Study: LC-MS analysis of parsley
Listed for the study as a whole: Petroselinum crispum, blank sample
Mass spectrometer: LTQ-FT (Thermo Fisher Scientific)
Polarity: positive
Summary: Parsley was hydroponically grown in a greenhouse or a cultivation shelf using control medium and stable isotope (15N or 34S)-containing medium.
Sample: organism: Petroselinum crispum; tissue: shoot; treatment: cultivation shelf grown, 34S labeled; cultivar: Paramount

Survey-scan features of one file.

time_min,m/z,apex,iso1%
103.52,600.398,9.8e4,31
103.56,599.426,1.3e5,-
103.56,649.418,7.3e4,31
103.56,599.245,2.0e4,101
103.56,688.431,1.6e4,-
103.62,632.414,1.5e4,-
103.66,609.279,4.2e4,27
103.66,801.468,3.3e4,37
103.69,639.409,1.2e5,-
103.69,633.423,8.9e4,33
103.69,648.470,4.7e4,31
103.69,780.538,4.6e4,38
103.80,595.039,2.3e4,-
103.84,598.406,2.9e4,-
103.84,603.846,2.2e4,19
103.84,299.961,1.7e4,-
103.87,597.401,4.1e4,-
103.87,599.245,1.7e4,96
103.87,603.437,1.6e4,15
103.87,643.407,1.6e4,42
103.91,661.418,3.8e4,-
103.91,599.448,2.0e4,32
103.91,615.391,1.7e4,-
103.94,583.402,1.8e4,44
103.97,645.423,3.1e4,30
104.04,618.428,1.3e5,-
104.12,1031.651,6.4e4,48
104.15,393.245,5.5e4,13
104.15,411.256,3.4e4,16
104.15,1026.694,2.4e4,61
104.15,505.321,1.7e4,30
104.23,581.404,8.4e4,30
104.23,747.511,3.2e4,24
104.27,979.622,4.0e4,16
104.27,954.627,3.2e4,-
104.31,256.265,1.5e4,14
104.35,931.550,8.2e4,33
104.39,599.395,3.8e4,-
104.39,649.417,2.2e4,31
104.42,435.292,1.1e5,16
104.42,599.401,3.3e4,-
104.42,600.435,1.6e4,-
104.50,655.383,5.0e4,24
104.54,639.408,1.6e4,24
104.66,585.429,5.6e4,4
104.66,538.393,3.6e4,21
104.66,545.307,2.5e4,16
104.66,507.350,2.1e4,21
104.66,529.333,1.8e4,20
104.70,962.687,3.1e4,38
104.79,282.280,9.2e4,12
104.79,666.609,2.8e4,28
104.79,488.413,1.7e4,17
104.79,653.577,1.7e4,39
104.83,594.568,4.6e4,21
104.96,793.530,1.1e5,38
104.96,773.604,8.4e4,-
104.96,864.276,7.6e4,-
104.96,850.260,7.5e4,56
105.00,557.423,3.7e4,-
105.19,651.157,1.1e5,30
105.19,565.157,3.1e4,-
105.24,324.207,1.5e4,-
